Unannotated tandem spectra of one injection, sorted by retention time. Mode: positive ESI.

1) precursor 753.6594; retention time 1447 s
peak_mz & norm. int. \\
175.1668 & 5 \\
177.2027 & 36 \\
221.2673 & 23 \\
265.1731 & 31 \\
275.3336 & 7 \\
283.2267 & 8 \\
295.3457 & 17 \\
309.1370 & 40 \\
337.1620 & 6 \\
339.2184 & 55 \\
340.4020 & 11 \\
353.2357 & 28 \\
355.3914 & 7 \\
382.7576 & 9 \\
383.4069 & 36 \\
384.3707 & 8 \\
397.3743 & 25 \\
415.3157 & 6 \\
427.2878 & 6 \\
441.3585 & 9 \\
459.3980 & 15 \\
485.3303 & 9 \\
489.3721 & 12 \\
503.4030 & 100 \\
504.3619 & 19 \\
515.5634 & 8 \\
533.5507 & 11 \\
559.2934 & 12 \\
603.5016 & 6 \\
621.5967 & 13 \\
647.5953 & 8 \\
665.4512 & 54 \\
666.6094 & 12 \\
709.6447 & 42 \\
710.6532 & 14 \\
735.3577 & 13 \\

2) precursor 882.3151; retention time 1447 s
peak_mz & norm. int. \\
211.1479 & 7 \\
247.1727 & 18 \\
357.2468 & 6 \\
358.3104 & 5 \\
373.2237 & 4 \\
374.2567 & 10 \\
375.3597 & 5 \\
427.4214 & 2 \\
428.6582 & 2 \\
429.4982 & 2 \\
527.6653 & 2 \\
528.6295 & 7 \\
529.6130 & 5 \\
579.7154 & 6 \\
580.7094 & 3 \\
581.5629 & 2 \\
589.4175 & 2 \\
591.5229 & 100 \\
599.5503 & 4 \\
607.7330 & 3 \\
614.2621 & 2 \\
687.8212 & 2 \\
723.5960 & 2 \\
725.0137 & 8 \\
725.7601 & 22 \\
726.8383 & 3 \\
804.8920 & 2 \\
805.6980 & 13 \\
806.7437 & 4 \\
836.9173 & 2 \\
847.2365 & 3 \\
861.9794 & 16 \\
862.7698 & 3 \\
863.6935 & 6 \\
864.8901 & 4 \\
865.7414 & 25 \\

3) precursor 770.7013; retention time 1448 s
peak_mz & norm. int. \\
177.2288 & 2 \\
221.0941 & 2 \\
265.2127 & 3 \\
309.2671 & 3 \\
339.2531 & 4 \\
353.3018 & 3 \\
383.2851 & 3 \\
384.3813 & 1 \\
397.4243 & 2 \\
441.4347 & 1 \\
503.4699 & 7 \\
665.6503 & 2 \\
709.5921 & 2 \\
753.5686 & 100 \\
754.5792 & 38 \\
755.6514 & 21 \\

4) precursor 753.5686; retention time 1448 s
peak_mz & norm. int. \\
161.1869 & 5 \\
221.2513 & 32 \\
223.0938 & 8 \\
239.2886 & 5 \\
265.1783 & 29 \\
267.2997 & 8 \\
293.1557 & 6 \\
295.3470 & 10 \\
309.3035 & 31 \\
311.1976 & 7 \\
339.3315 & 45 \\
340.3568 & 8 \\
353.1932 & 29 \\
381.3577 & 8 \\
383.3539 & 42 \\
397.3047 & 20 \\
427.4947 & 5 \\
441.3979 & 17 \\
445.3757 & 6 \\
459.3381 & 8 \\
489.5041 & 10 \\
503.3974 & 100 \\
504.4953 & 15 \\
515.3763 & 7 \\
533.5771 & 14 \\
559.3759 & 7 \\
560.5256 & 5 \\
577.4831 & 6 \\
603.4504 & 6 \\
621.5141 & 16 \\
647.3459 & 10 \\
665.6454 & 40 \\
666.7221 & 10 \\
709.5356 & 41 \\
710.6566 & 15 \\
735.5101 & 16 \\

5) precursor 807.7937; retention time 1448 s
peak_mz & norm. int. \\
167.1274 & 2 \\
172.9885 & 7 \\
183.1407 & 8 \\
197.1507 & 9 \\
207.2397 & 3 \\
211.1685 & 34 \\
213.2192 & 5 \\
225.2362 & 5 \\
281.1212 & 2 \\
282.1465 & 2 \\
299.1353 & 1 \\
301.3052 & 2 \\
335.3701 & 3 \\
336.3319 & 1 \\
355.1989 & 9 \\
357.3322 & 81 \\
358.3463 & 9 \\
373.3506 & 78 \\
374.3151 & 16 \\
435.4528 & 18 \\
453.3939 & 11 \\
454.5259 & 4 \\
491.5949 & 5 \\
509.4342 & 35 \\
510.4922 & 10 \\
527.4255 & 78 \\
528.4938 & 17 \\
529.5023 & 3 \\
635.3113 & 3 \\
653.5388 & 100 \\
654.6495 & 47 \\
731.8872 & 1 \\
733.6082 & 68 \\
734.6489 & 30 \\
789.7187 & 19 \\
790.7236 & 10 \\

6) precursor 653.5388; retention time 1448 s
peak_mz & norm. int. \\
154.0249 & 1 \\
169.1208 & 10 \\
279.1443 & 1 \\
339.3777 & 2 \\
355.2434 & 1 \\
357.4088 & 9 \\
373.4031 & 100 \\
374.4546 & 12 \\
635.2081 & 2 \\

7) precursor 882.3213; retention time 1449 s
peak_mz & norm. int. \\
211.1060 & 5 \\
247.1503 & 19 \\
339.3961 & 2 \\
373.3520 & 7 \\
428.4543 & 3 \\
436.3443 & 2 \\
520.9932 & 3 \\
522.8792 & 3 \\
527.5527 & 2 \\
528.5963 & 3 \\
529.6159 & 3 \\
573.8367 & 2 \\
579.8058 & 7 \\
581.0721 & 5 \\
589.6296 & 2 \\
591.5777 & 100 \\
598.5603 & 2 \\
599.6089 & 3 \\
606.6612 & 2 \\
607.7792 & 2 \\
724.5910 & 4 \\
725.6514 & 22 \\
726.8420 & 2 \\
803.8439 & 2 \\
804.6813 & 2 \\
805.7355 & 12 \\
807.0908 & 2 \\
807.8776 & 2 \\
845.8464 & 2 \\
848.8435 & 2 \\
861.7487 & 7 \\
862.7092 & 5 \\
863.5988 & 7 \\
864.8715 & 7 \\
865.8098 & 25 \\
880.0096 & 2 \\

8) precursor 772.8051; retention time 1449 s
peak_mz & norm. int. \\
177.1687 & 4 \\
221.2433 & 3 \\
265.2561 & 4 \\
309.2806 & 4 \\
339.3450 & 4 \\
353.2747 & 4 \\
383.2568 & 3 \\
384.3704 & 1 \\
385.4491 & 2 \\
397.1649 & 2 \\
441.3273 & 2 \\
503.3849 & 7 \\
504.5101 & 2 \\
665.5853 & 2 \\
666.6054 & 1 \\
709.6683 & 2 \\
753.5139 & 100 \\
754.5984 & 44 \\
755.6302 & 39 \\
756.6296 & 13 \\
757.5988 & 2 \\

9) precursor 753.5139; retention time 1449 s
peak_mz & norm. int. \\
175.1752 & 7 \\
177.1354 & 34 \\
219.2036 & 9 \\
221.1815 & 30 \\
265.2864 & 27 \\
267.2957 & 9 \\
309.2560 & 34 \\
311.2789 & 6 \\
339.2039 & 34 \\
340.3821 & 13 \\
353.2560 & 39 \\
371.3898 & 7 \\
383.3708 & 51 \\
397.3829 & 16 \\
398.4120 & 6 \\
415.3437 & 9 \\
441.3502 & 16 \\
445.4913 & 8 \\
459.3725 & 13 \\
471.3712 & 6 \\
485.3941 & 10 \\
489.5026 & 12 \\
503.5330 & 100 \\
504.4532 & 20 \\
515.5467 & 7 \\
533.4768 & 7 \\
559.2680 & 11 \\
577.6022 & 9 \\
603.5676 & 9 \\
621.4812 & 16 \\
622.7197 & 6 \\
647.4285 & 9 \\
665.5696 & 47 \\
666.5914 & 14 \\
709.5345 & 42 \\
710.5643 & 12 \\

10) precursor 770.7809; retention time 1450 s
peak_mz & norm. int. \\
177.2223 & 2 \\
265.1751 & 3 \\
309.2623 & 3 \\
338.9475 & 1 \\
353.2919 & 2 \\
383.2413 & 3 \\
384.2432 & 1 \\
385.2885 & 2 \\
397.1382 & 2 \\
441.3488 & 2 \\
485.3973 & 1 \\
503.3852 & 7 \\
504.4717 & 1 \\
665.6081 & 3 \\
709.5943 & 2 \\
710.6096 & 1 \\
753.5684 & 100 \\
754.5694 & 38 \\
755.5796 & 22 \\

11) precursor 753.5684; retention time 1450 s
peak_mz & norm. int. \\
175.2263 & 5 \\
177.2165 & 53 \\
195.2468 & 6 \\
221.2298 & 39 \\
239.2825 & 6 \\
265.2750 & 43 \\
283.2379 & 8 \\
309.2343 & 42 \\
338.7744 & 10 \\
339.3889 & 53 \\
340.3366 & 14 \\
353.2151 & 35 \\
381.3590 & 6 \\
383.2567 & 43 \\
384.3910 & 7 \\
397.3246 & 20 \\
415.4208 & 11 \\
416.3722 & 5 \\
427.2136 & 8 \\
441.4050 & 13 \\
459.2961 & 14 \\
485.3989 & 13 \\
503.4334 & 100 \\
504.4879 & 11 \\
515.2408 & 10 \\
533.6286 & 12 \\
559.4257 & 17 \\
577.5017 & 10 \\
621.6846 & 18 \\
647.3840 & 10 \\
665.6810 & 59 \\
666.6925 & 16 \\
709.5943 & 57 \\
710.5562 & 14 \\
735.5093 & 18 \\
736.5180 & 7 \\

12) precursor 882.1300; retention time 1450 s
peak_mz & norm. int. \\
197.2324 & 3 \\
211.2387 & 5 \\
247.2078 & 31 \\
305.3788 & 3 \\
338.6791 & 3 \\
341.3628 & 3 \\
357.0504 & 6 \\
358.2426 & 11 \\
373.2100 & 7 \\
374.4117 & 15 \\
375.4189 & 6 \\
521.1501 & 3 \\
528.2498 & 9 \\
529.3261 & 8 \\
530.4495 & 3 \\
579.7343 & 13 \\
580.6080 & 10 \\
591.4533 & 100 \\
598.8027 & 9 \\
607.6295 & 6 \\
707.7249 & 4 \\
712.6740 & 3 \\
724.8161 & 15 \\
725.6204 & 53 \\
726.8644 & 13 \\
727.9676 & 3 \\
805.0837 & 8 \\
805.9088 & 31 \\
806.7220 & 8 \\
807.6618 & 4 \\
847.9141 & 5 \\
861.8645 & 28 \\
862.7051 & 7 \\
863.4511 & 9 \\
865.6064 & 22 \\
879.7564 & 6 \\

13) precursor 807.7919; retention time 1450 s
peak_mz & norm. int. \\
167.0256 & 2 \\
173.1171 & 6 \\
181.1876 & 2 \\
193.1494 & 2 \\
197.2143 & 7 \\
211.1649 & 33 \\
229.1424 & 2 \\
247.1366 & 3 \\
281.1555 & 2 \\
299.1616 & 2 \\
319.2824 & 3 \\
339.3053 & 26 \\
340.4116 & 8 \\
355.1824 & 7 \\
357.3466 & 59 \\
373.2911 & 77 \\
374.2875 & 13 \\
435.4453 & 12 \\
436.5034 & 2 \\
453.4778 & 7 \\
454.5208 & 2 \\
491.4331 & 5 \\
509.5150 & 31 \\
510.4241 & 10 \\
527.4167 & 71 \\
528.4955 & 19 \\
529.4492 & 2 \\
635.6276 & 3 \\
636.7045 & 2 \\
653.5350 & 100 \\
654.6125 & 34 \\
659.0805 & 1 \\
733.6791 & 69 \\
734.7675 & 32 \\
789.7477 & 22 \\
790.7477 & 6 \\

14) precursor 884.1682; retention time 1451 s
peak_mz & norm. int. \\
247.1322 & 27 \\
520.5314 & 2 \\
521.1769 & 2 \\
523.0687 & 2 \\
591.5144 & 100 \\
592.6285 & 6 \\
864.4276 & 1 \\
865.0532 & 5 \\
865.6882 & 22 \\
866.7841 & 3 \\
867.7448 & 1 \\

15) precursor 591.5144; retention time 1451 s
peak_mz & norm. int. \\
149.1561 & 2 \\
155.0696 & 8 \\
163.0908 & 2 \\
173.1251 & 42 \\
177.1955 & 1 \\
205.2259 & 2 \\
210.9732 & 1 \\
229.2234 & 6 \\
247.1297 & 100 \\
248.2079 & 1 \\
261.2767 & 2 \\
345.4175 & 16 \\
371.3749 & 3 \\
385.2336 & 5 \\
399.1724 & 1 \\
413.2846 & 2 \\
420.6728 & 2 \\
425.4202 & 3 \\
427.3993 & 3 \\
437.5221 & 2 \\
439.4801 & 2 \\
441.3924 & 6 \\
453.5066 & 2 \\
455.4246 & 3 \\
465.2036 & 2 \\
467.3911 & 3 \\
479.4660 & 7 \\
493.4964 & 3 \\
499.4214 & 1 \\
507.3345 & 1 \\
509.4406 & 2 \\
517.4566 & 8 \\
518.4135 & 1 \\
521.6678 & 3 \\
535.4460 & 9 \\
573.5121 & 1 \\

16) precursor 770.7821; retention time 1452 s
peak_mz & norm. int. \\
177.1959 & 3 \\
221.1680 & 2 \\
265.2487 & 3 \\
309.1539 & 3 \\
353.3711 & 3 \\
383.3151 & 3 \\
384.3268 & 1 \\
397.3477 & 2 \\
441.4222 & 1 \\
503.3973 & 7 \\
504.3853 & 1 \\
665.5110 & 2 \\
709.6075 & 3 \\
710.6683 & 1 \\
753.6437 & 100 \\
754.6258 & 43 \\
755.6950 & 15 \\

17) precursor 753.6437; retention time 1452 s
peak_mz & norm. int. \\
177.1174 & 39 \\
221.1015 & 28 \\
223.2136 & 5 \\
239.2843 & 8 \\
265.1936 & 31 \\
277.3320 & 5 \\
283.3431 & 4 \\
309.3496 & 39 \\
339.3320 & 44 \\
340.2835 & 7 \\
353.3079 & 24 \\
371.3416 & 5 \\
381.2209 & 5 \\
383.2961 & 46 \\
384.3504 & 11 \\
397.2780 & 24 \\
415.3943 & 7 \\
441.3603 & 13 \\
459.3412 & 6 \\
469.5469 & 4 \\
485.4189 & 7 \\
489.4789 & 7 \\
503.4338 & 100 \\
504.5043 & 16 \\
515.5856 & 9 \\
533.6260 & 7 \\
559.5566 & 6 \\
577.6269 & 5 \\
603.5528 & 5 \\
621.6582 & 18 \\
647.4808 & 9 \\
665.5673 & 53 \\
666.6689 & 17 \\
709.5757 & 47 \\
710.7247 & 16 \\
735.5628 & 14 \\

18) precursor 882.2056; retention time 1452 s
peak_mz & norm. int. \\
211.0564 & 6 \\
247.0571 & 79 \\
339.1851 & 5 \\
340.3693 & 5 \\
356.9102 & 5 \\
373.2938 & 12 \\
374.2927 & 9 \\
375.3825 & 6 \\
420.4832 & 4 \\
428.4139 & 6 \\
429.4830 & 5 \\
520.2111 & 4 \\
521.1121 & 10 \\
527.4247 & 5 \\
528.5467 & 6 \\
529.2977 & 4 \\
544.4042 & 4 \\
579.6134 & 16 \\
580.6054 & 7 \\
581.5505 & 3 \\
589.4649 & 6 \\
591.5671 & 100 \\
598.5613 & 5 \\
599.4954 & 4 \\
607.6519 & 5 \\
723.6887 & 4 \\
725.6711 & 39 \\
726.6696 & 8 \\
805.8014 & 25 \\
807.8390 & 5 \\
847.4756 & 4 \\
861.9911 & 16 \\
862.7000 & 7 \\
863.5379 & 8 \\
864.6795 & 7 \\
865.6970 & 26 \\

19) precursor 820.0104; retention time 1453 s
peak_mz & norm. int. \\
205.2383 & 2 \\
221.0608 & 2 \\
247.2148 & 11 \\
309.3202 & 3 \\
453.2603 & 3 \\
521.7599 & 4 \\
523.2802 & 41 \\
524.4119 & 7 \\
525.4272 & 11 \\
526.7258 & 3 \\
527.6058 & 11 \\
547.4592 & 3 \\
549.6584 & 3 \\
551.5272 & 3 \\
575.7488 & 4 \\
591.4614 & 6 \\
595.5583 & 3 \\
597.7267 & 2 \\
601.3541 & 4 \\
603.7744 & 2 \\
619.3757 & 16 \\
620.4338 & 5 \\
647.8548 & 4 \\
667.8622 & 15 \\
729.9396 & 3 \\
740.5395 & 3 \\
741.4828 & 2 \\
749.7156 & 3 \\
760.3902 & 2 \\
782.4212 & 2 \\
799.5939 & 3 \\
801.1171 & 22 \\
801.7357 & 100 \\
802.7438 & 19 \\
803.8168 & 5 \\
817.5982 & 2 \\

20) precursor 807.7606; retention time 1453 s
peak_mz & norm. int. \\
169.1006 & 7 \\
173.1554 & 5 \\
183.1500 & 6 \\
211.0425 & 31 \\
221.2673 & 2 \\
224.9329 & 3 \\
229.2413 & 3 \\
299.2933 & 2 \\
319.3868 & 6 \\
336.8676 & 3 \\
339.1504 & 39 \\
340.2347 & 5 \\
355.3899 & 7 \\
357.4036 & 57 \\
373.3063 & 85 \\
374.3591 & 14 \\
435.2807 & 13 \\
436.3527 & 3 \\
453.4867 & 9 \\
454.5566 & 2 \\
491.3453 & 4 \\
509.5410 & 29 \\
510.5434 & 5 \\
527.3495 & 85 \\
528.4850 & 16 \\
529.4598 & 3 \\
592.6178 & 2 \\
635.1332 & 2 \\
635.7982 & 3 \\
653.5438 & 100 \\
654.5538 & 35 \\
733.7187 & 64 \\
734.7808 & 31 \\
788.5151 & 2 \\
789.6694 & 22 \\
790.6985 & 11 \\

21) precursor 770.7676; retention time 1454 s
peak_mz & norm. int. \\
177.1764 & 3 \\
221.2281 & 2 \\
309.2005 & 4 \\
339.3562 & 3 \\
353.1912 & 3 \\
383.2813 & 3 \\
384.3074 & 1 \\
397.3190 & 2 \\
441.3156 & 1 \\
485.3372 & 1 \\
503.4201 & 6 \\
665.5804 & 3 \\
709.5036 & 2 \\
753.6100 & 100 \\
754.6340 & 40 \\
755.6578 & 10 \\

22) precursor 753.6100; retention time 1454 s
peak_mz & norm. int. \\
177.0644 & 49 \\
221.1518 & 36 \\
223.2574 & 13 \\
265.2731 & 44 \\
267.3278 & 7 \\
283.1394 & 7 \\
309.2602 & 38 \\
311.3122 & 12 \\
337.4135 & 8 \\
338.7744 & 7 \\
339.4070 & 56 \\
340.3529 & 12 \\
353.2792 & 26 \\
371.2137 & 7 \\
382.8704 & 11 \\
384.3991 & 16 \\
397.3544 & 28 \\
415.4478 & 16 \\
426.9747 & 8 \\
441.1847 & 10 \\
459.5013 & 12 \\
469.5071 & 8 \\
485.2604 & 18 \\
503.4781 & 100 \\
504.4233 & 10 \\
533.3675 & 19 \\
559.4088 & 11 \\
577.5942 & 13 \\
603.3663 & 8 \\
621.6128 & 21 \\
647.3481 & 12 \\
665.5765 & 50 \\
666.5053 & 16 \\
709.5114 & 56 \\
710.4921 & 17 \\
735.3936 & 17 \\

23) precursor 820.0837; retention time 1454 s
peak_mz & norm. int. \\
177.1996 & 4 \\
204.9614 & 4 \\
247.1151 & 26 \\
309.2945 & 4 \\
399.6770 & 2 \\
406.4692 & 3 \\
453.4709 & 12 \\
459.3465 & 3 \\
522.2158 & 3 \\
523.4035 & 44 \\
524.5422 & 8 \\
525.4631 & 12 \\
526.5717 & 2 \\
527.4914 & 20 \\
528.3325 & 3 \\
545.6081 & 3 \\
547.5770 & 6 \\
549.6962 & 4 \\
591.4186 & 9 \\
592.2181 & 2 \\
595.4430 & 3 \\
619.3965 & 13 \\
620.5165 & 5 \\
667.7216 & 35 \\
672.4565 & 4 \\
762.8600 & 3 \\
783.6765 & 4 \\
785.6727 & 4 \\
797.1860 & 3 \\
799.7365 & 3 \\
800.6382 & 13 \\
801.6213 & 100 \\
802.6149 & 34 \\
803.6031 & 7 \\
817.3425 & 2 \\
818.0035 & 2 \\

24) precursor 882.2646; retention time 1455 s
peak_mz & norm. int. \\
211.2097 & 2 \\
247.0807 & 100 \\
248.1573 & 2 \\
358.2566 & 3 \\
373.3925 & 4 \\
453.7054 & 2 \\
520.4622 & 8 \\
521.1800 & 12 \\
523.0784 & 3 \\
528.3882 & 7 \\
529.4358 & 3 \\
579.7050 & 6 \\
580.6152 & 3 \\
581.6558 & 3 \\
589.4583 & 5 \\
591.4993 & 87 \\
599.6020 & 2 \\
608.7142 & 3 \\
618.7443 & 2 \\
619.8497 & 2 \\
723.1552 & 2 \\
724.5770 & 3 \\
725.6332 & 20 \\
726.8151 & 2 \\
805.5267 & 13 \\
806.5761 & 2 \\
845.7195 & 3 \\
847.6103 & 3 \\
848.7319 & 2 \\
861.6460 & 12 \\
862.7122 & 7 \\
863.7581 & 7 \\
864.8613 & 4 \\
865.7960 & 19 \\
868.5606 & 5 \\
879.8693 & 3 \\

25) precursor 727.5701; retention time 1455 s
peak_mz & norm. int. \\
161.1463 & 9 \\
175.2193 & 6 \\
177.1677 & 42 \\
221.2199 & 33 \\
223.2288 & 6 \\
265.3256 & 39 \\
267.2747 & 7 \\
309.2358 & 32 \\
311.3339 & 7 \\
313.3106 & 64 \\
353.2999 & 32 \\
357.2275 & 79 \\
358.3375 & 17 \\
397.3177 & 19 \\
401.0493 & 8 \\
415.4214 & 11 \\
419.4592 & 7 \\
441.3225 & 11 \\
459.4019 & 6 \\
463.3843 & 12 \\
485.3000 & 10 \\
503.3785 & 100 \\
504.4811 & 20 \\
507.3945 & 14 \\
508.7210 & 7 \\
533.2909 & 10 \\
551.6469 & 15 \\
595.5190 & 17 \\
596.5092 & 6 \\
621.4114 & 8 \\
639.4836 & 53 \\
640.6164 & 12 \\
683.5904 & 50 \\
684.7123 & 14 \\
707.5288 & 7 \\
709.4363 & 8 \\

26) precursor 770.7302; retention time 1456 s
peak_mz & norm. int. \\
177.1918 & 4 \\
221.2489 & 3 \\
265.1448 & 3 \\
309.2827 & 4 \\
339.3621 & 3 \\
353.3307 & 3 \\
383.2457 & 4 \\
384.2698 & 1 \\
397.2735 & 2 \\
441.2676 & 2 \\
485.3352 & 1 \\
503.3388 & 5 \\
504.4301 & 2 \\
665.5327 & 2 \\
709.5876 & 2 \\
751.7310 & 2 \\
753.5729 & 100 \\
754.6017 & 44 \\
755.5593 & 12 \\

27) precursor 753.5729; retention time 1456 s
peak_mz & norm. int. \\
161.1893 & 7 \\
177.1583 & 30 \\
219.2071 & 7 \\
221.2144 & 29 \\
223.2592 & 6 \\
265.2364 & 22 \\
283.1537 & 6 \\
295.2437 & 8 \\
309.2947 & 35 \\
311.2321 & 9 \\
339.2544 & 53 \\
353.3614 & 27 \\
381.4697 & 9 \\
383.2932 & 64 \\
384.3517 & 7 \\
397.1939 & 19 \\
415.3640 & 14 \\
427.1627 & 9 \\
441.2753 & 17 \\
459.5396 & 8 \\
471.2969 & 8 \\
485.3347 & 8 \\
489.4361 & 10 \\
503.3631 & 100 \\
504.3738 & 28 \\
515.6064 & 6 \\
533.4582 & 15 \\
559.5938 & 12 \\
577.5924 & 5 \\
621.5027 & 8 \\
647.4210 & 9 \\
665.5173 & 48 \\
666.6080 & 15 \\
709.5895 & 48 \\
710.6779 & 20 \\
735.5938 & 7 \\

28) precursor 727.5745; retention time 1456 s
peak_mz & norm. int. \\
161.1694 & 13 \\
175.2106 & 8 \\
177.2262 & 42 \\
205.1752 & 7 \\
221.2009 & 42 \\
223.1568 & 10 \\
265.1274 & 38 \\
267.2816 & 11 \\
309.2772 & 45 \\
313.2925 & 73 \\
314.3741 & 14 \\
353.2405 & 39 \\
357.2975 & 84 \\
358.3765 & 10 \\
397.3044 & 22 \\
398.2280 & 8 \\
401.1127 & 11 \\
415.4514 & 15 \\
419.5059 & 6 \\
441.3051 & 14 \\
459.3731 & 12 \\
485.4300 & 7 \\
486.4437 & 6 \\
503.4263 & 100 \\
504.4450 & 23 \\
507.6209 & 11 \\
533.2415 & 7 \\
551.5651 & 13 \\
577.3414 & 9 \\
595.5963 & 14 \\
596.6425 & 7 \\
621.2397 & 9 \\
639.5716 & 65 \\
640.5650 & 18 \\
683.5467 & 50 \\
684.5825 & 14 \\

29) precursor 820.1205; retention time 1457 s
peak_mz & norm. int. \\
205.2320 & 5 \\
247.0747 & 43 \\
309.2963 & 3 \\
367.4118 & 5 \\
397.3268 & 3 \\
453.4557 & 8 \\
457.2223 & 3 \\
503.5885 & 3 \\
521.6255 & 4 \\
523.3584 & 52 \\
524.4535 & 12 \\
525.3901 & 20 \\
526.2750 & 4 \\
527.3810 & 26 \\
528.4758 & 7 \\
545.5839 & 7 \\
547.5085 & 6 \\
548.6126 & 4 \\
549.5353 & 3 \\
591.4961 & 14 \\
592.6061 & 4 \\
595.3963 & 5 \\
619.4000 & 14 \\
620.4740 & 3 \\
639.4935 & 3 \\
667.7232 & 44 \\
729.7465 & 3 \\
733.7563 & 3 \\
747.5435 & 5 \\
774.6061 & 3 \\
799.4467 & 3 \\
800.5468 & 16 \\
801.6221 & 100 \\
802.6572 & 28 \\
803.7281 & 8 \\
810.1309 & 4 \\

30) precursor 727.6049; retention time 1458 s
peak_mz & norm. int. \\
161.1832 & 11 \\
175.1922 & 7 \\
177.1413 & 50 \\
221.1508 & 27 \\
223.2195 & 12 \\
265.0878 & 41 \\
309.2433 & 36 \\
310.2023 & 7 \\
313.2715 & 65 \\
314.3485 & 18 \\
327.3641 & 8 \\
353.3295 & 35 \\
357.2541 & 83 \\
358.4040 & 13 \\
397.2014 & 22 \\
401.2537 & 6 \\
415.4233 & 11 \\
419.5083 & 6 \\
441.3184 & 12 \\
459.4294 & 14 \\
463.5623 & 16 \\
485.3351 & 10 \\
503.2928 & 100 \\
504.4874 & 19 \\
507.6129 & 19 \\
533.2462 & 7 \\
551.4553 & 7 \\
577.3760 & 9 \\
595.6666 & 19 \\
596.6168 & 5 \\
621.3940 & 11 \\
639.5555 & 58 \\
640.6400 & 16 \\
683.6077 & 40 \\
684.6804 & 17 \\
709.3294 & 7 \\

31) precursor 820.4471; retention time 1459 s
peak_mz & norm. int. \\
205.1277 & 6 \\
221.1625 & 4 \\
247.0765 & 76 \\
248.2095 & 7 \\
265.1551 & 4 \\
353.2140 & 3 \\
453.4479 & 12 \\
521.4020 & 7 \\
522.6650 & 13 \\
523.4826 & 47 \\
524.5064 & 37 \\
525.4089 & 33 \\
526.6241 & 7 \\
527.4722 & 24 \\
528.4898 & 7 \\
545.4359 & 9 \\
547.4902 & 13 \\
548.4702 & 6 \\
549.6439 & 9 \\
575.2905 & 7 \\
591.4886 & 15 \\
592.5654 & 6 \\
595.6195 & 11 \\
619.3358 & 22 \\
620.4634 & 8 \\
639.6554 & 7 \\
667.7015 & 100 \\
693.6124 & 5 \\
715.7232 & 5 \\
729.5731 & 6 \\
747.6763 & 8 \\
783.7242 & 4 \\
800.5591 & 9 \\
801.6491 & 69 \\
802.6281 & 61 \\
803.7420 & 24 \\

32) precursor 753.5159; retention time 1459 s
peak_mz & norm. int. \\
177.1061 & 32 \\
221.2053 & 23 \\
223.1661 & 6 \\
265.1584 & 24 \\
267.2666 & 7 \\
283.2855 & 7 \\
293.2012 & 4 \\
309.3722 & 38 \\
339.2952 & 47 \\
340.3022 & 7 \\
353.2802 & 17 \\
371.2855 & 6 \\
383.2438 & 45 \\
384.3555 & 11 \\
397.2503 & 21 \\
398.3210 & 6 \\
415.5041 & 10 \\
425.4648 & 6 \\
426.7998 & 5 \\
441.4029 & 10 \\
459.3354 & 13 \\
471.2759 & 8 \\
485.3723 & 7 \\
503.4571 & 100 \\
504.5361 & 18 \\
533.6290 & 12 \\
559.4577 & 8 \\
577.6357 & 7 \\
621.5273 & 9 \\
647.5379 & 6 \\
663.3148 & 4 \\
665.5245 & 53 \\
666.5700 & 14 \\
709.4865 & 34 \\
710.7092 & 16 \\
735.4866 & 17 \\

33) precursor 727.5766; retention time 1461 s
peak_mz & norm. int. \\
161.1482 & 8 \\
177.1838 & 49 \\
221.2505 & 29 \\
223.1757 & 12 \\
265.2835 & 55 \\
267.2432 & 8 \\
283.3129 & 7 \\
309.2103 & 50 \\
313.2966 & 75 \\
314.3326 & 12 \\
353.4366 & 48 \\
354.3598 & 7 \\
357.2453 & 98 \\
358.3201 & 14 \\
397.2852 & 21 \\
401.1678 & 9 \\
415.3063 & 12 \\
419.4992 & 7 \\
441.3774 & 22 \\
459.4030 & 9 \\
463.5029 & 23 \\
485.3441 & 12 \\
503.3146 & 100 \\
504.4491 & 25 \\
507.5777 & 19 \\
533.2843 & 10 \\
551.5845 & 6 \\
577.3598 & 14 \\
595.4979 & 24 \\
596.5355 & 6 \\
621.3089 & 16 \\
639.6545 & 46 \\
640.6118 & 20 \\
683.5895 & 59 \\
684.5566 & 19 \\
709.5850 & 7 \\

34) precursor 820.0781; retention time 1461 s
peak_mz & norm. int. \\
205.1654 & 3 \\
247.1202 & 100 \\
248.1927 & 4 \\
266.2195 & 3 \\
308.9825 & 2 \\
453.3616 & 9 \\
521.7933 & 10 \\
522.7329 & 21 \\
523.3846 & 45 \\
524.7521 & 29 \\
525.5365 & 18 \\
526.3175 & 3 \\
527.4993 & 21 \\
543.3072 & 4 \\
545.5155 & 6 \\
547.3918 & 8 \\
548.4336 & 3 \\
549.6004 & 5 \\
551.3372 & 2 \\
563.7613 & 3 \\
591.4402 & 9 \\
595.6705 & 4 \\
596.6583 & 2 \\
619.4745 & 11 \\
620.5264 & 4 \\
639.7113 & 3 \\
667.7763 & 63 \\
729.6154 & 5 \\
745.9493 & 2 \\
747.7646 & 4 \\
782.4246 & 3 \\
784.3572 & 4 \\
799.9899 & 6 \\
801.4871 & 86 \\
802.6734 & 24 \\
803.7029 & 9 \\

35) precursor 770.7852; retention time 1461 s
peak_mz & norm. int. \\
177.2005 & 3 \\
221.1031 & 2 \\
265.2202 & 4 \\
309.3338 & 4 \\
339.4112 & 3 \\
353.2794 & 2 \\
383.3065 & 3 \\
384.3151 & 1 \\
385.2802 & 2 \\
397.3196 & 2 \\
441.4113 & 2 \\
503.4924 & 6 \\
504.4995 & 1 \\
665.7462 & 2 \\
709.6501 & 2 \\
710.6757 & 1 \\
751.6398 & 7 \\
753.4548 & 100 \\
754.5306 & 40 \\
755.5684 & 12 \\

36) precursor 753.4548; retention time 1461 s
peak_mz & norm. int. \\
161.1251 & 6 \\
177.1791 & 34 \\
219.2240 & 6 \\
221.2199 & 28 \\
265.2444 & 32 \\
275.3376 & 9 \\
277.2467 & 10 \\
283.1903 & 6 \\
309.2233 & 28 \\
337.3487 & 8 \\
339.2679 & 46 \\
340.3817 & 7 \\
353.2524 & 32 \\
381.2540 & 7 \\
383.3246 & 48 \\
384.4264 & 14 \\
397.4022 & 16 \\
415.3428 & 8 \\
427.3812 & 6 \\
441.4663 & 14 \\
445.4101 & 6 \\
459.2496 & 13 \\
485.3577 & 8 \\
489.4927 & 11 \\
503.4515 & 100 \\
504.5047 & 15 \\
515.4805 & 6 \\
533.5856 & 11 \\
559.4290 & 17 \\
621.5997 & 11 \\
647.2715 & 7 \\
665.6188 & 34 \\
666.6268 & 13 \\
709.5660 & 34 \\
710.6543 & 12 \\
735.6197 & 12 \\

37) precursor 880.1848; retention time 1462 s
peak_mz & norm. int. \\
197.1325 & 4 \\
211.0774 & 20 \\
247.1030 & 9 \\
337.4163 & 10 \\
338.7884 & 4 \\
340.3021 & 5 \\
355.2366 & 6 \\
357.3033 & 33 \\
373.2828 & 52 \\
374.3682 & 16 \\
375.4398 & 5 \\
389.6706 & 3 \\
409.4709 & 3 \\
427.4916 & 21 \\
428.4450 & 8 \\
435.5206 & 4 \\
443.2645 & 5 \\
505.4373 & 12 \\
509.4373 & 11 \\
527.4575 & 32 \\
528.3724 & 9 \\
579.5938 & 18 \\
597.4334 & 14 \\
598.5369 & 5 \\
607.8413 & 4 \\
705.6640 & 5 \\
723.6531 & 100 \\
724.5722 & 33 \\
725.6745 & 13 \\
803.6916 & 50 \\
804.7173 & 30 \\
805.7210 & 4 \\
843.4082 & 4 \\
859.7234 & 19 \\
860.7536 & 12 \\
861.6233 & 13 \\

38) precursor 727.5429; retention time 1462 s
peak_mz & norm. int. \\
161.1924 & 9 \\
177.2213 & 43 \\
205.2373 & 6 \\
219.2695 & 7 \\
221.1341 & 34 \\
223.2475 & 5 \\
265.2158 & 48 \\
266.3056 & 9 \\
269.3078 & 9 \\
309.1791 & 50 \\
310.3051 & 6 \\
313.3232 & 75 \\
314.3531 & 13 \\
353.3488 & 31 \\
357.2461 & 100 \\
397.3557 & 30 \\
398.4500 & 6 \\
415.4000 & 11 \\
441.3609 & 14 \\
459.3867 & 12 \\
463.4413 & 19 \\
485.4377 & 14 \\
489.0343 & 7 \\
503.3198 & 80 \\
504.3593 & 21 \\
507.5620 & 18 \\
533.4078 & 11 \\
551.4214 & 7 \\
595.5215 & 11 \\
621.4611 & 7 \\
639.5418 & 63 \\
640.5754 & 12 \\
683.6010 & 56 \\
684.6578 & 19 \\
708.8930 & 5 \\
709.5814 & 12 \\

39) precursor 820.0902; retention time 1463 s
peak_mz & norm. int. \\
247.1003 & 100 \\
248.2257 & 3 \\
249.2632 & 2 \\
309.3134 & 2 \\
397.2887 & 2 \\
453.3692 & 6 \\
507.5734 & 2 \\
521.4088 & 5 \\
522.7195 & 23 \\
523.4589 & 28 \\
524.5511 & 28 \\
525.4086 & 25 \\
526.5588 & 3 \\
527.3741 & 11 \\
528.5414 & 1 \\
543.3065 & 2 \\
545.5441 & 8 \\
547.4430 & 5 \\
548.4520 & 2 \\
549.4505 & 3 \\
575.4897 & 2 \\
591.4006 & 5 \\
592.5002 & 2 \\
595.5767 & 4 \\
619.4111 & 8 \\
620.4183 & 2 \\
667.8135 & 41 \\
729.7436 & 2 \\
746.2327 & 3 \\
799.8286 & 3 \\
800.8271 & 12 \\
801.6356 & 42 \\
802.7435 & 9 \\
803.7870 & 5 \\
806.4011 & 1 \\
817.5905 & 2 \\

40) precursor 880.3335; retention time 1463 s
peak_mz & norm. int. \\
197.2112 & 6 \\
210.9988 & 28 \\
247.1738 & 21 \\
253.1554 & 4 \\
338.6597 & 8 \\
339.4133 & 15 \\
355.3431 & 9 \\
357.3540 & 33 \\
358.3692 & 10 \\
373.2794 & 62 \\
374.3572 & 23 \\
407.4025 & 9 \\
409.5004 & 5 \\
443.3085 & 14 \\
444.4610 & 5 \\
505.4170 & 10 \\
509.5070 & 5 \\
510.4529 & 5 \\
521.2504 & 5 \\
527.5010 & 52 \\
528.5047 & 14 \\
577.6273 & 4 \\
579.5792 & 34 \\
580.5121 & 14 \\
597.5609 & 17 \\
705.8315 & 6 \\
723.6102 & 100 \\
724.6349 & 66 \\
725.6202 & 21 \\
803.7202 & 67 \\
804.8201 & 44 \\
805.8149 & 9 \\
859.7783 & 31 \\
860.8343 & 19 \\
861.6414 & 16 \\
862.6363 & 11 \\

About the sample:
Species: Natrarchaeobius haloalkaliphilus
Instrument: LTQ XL
Preparation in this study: Freeze-dried biomass extracted by modified Bligh-Dyer, redissolved in hexane:isopropanol:water, analysed by normal-phase HPLC-ion trap MS (LTQ XL).
Sample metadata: material: archaeal biomass lipid extract; setting: hypersaline lake isolate
Title: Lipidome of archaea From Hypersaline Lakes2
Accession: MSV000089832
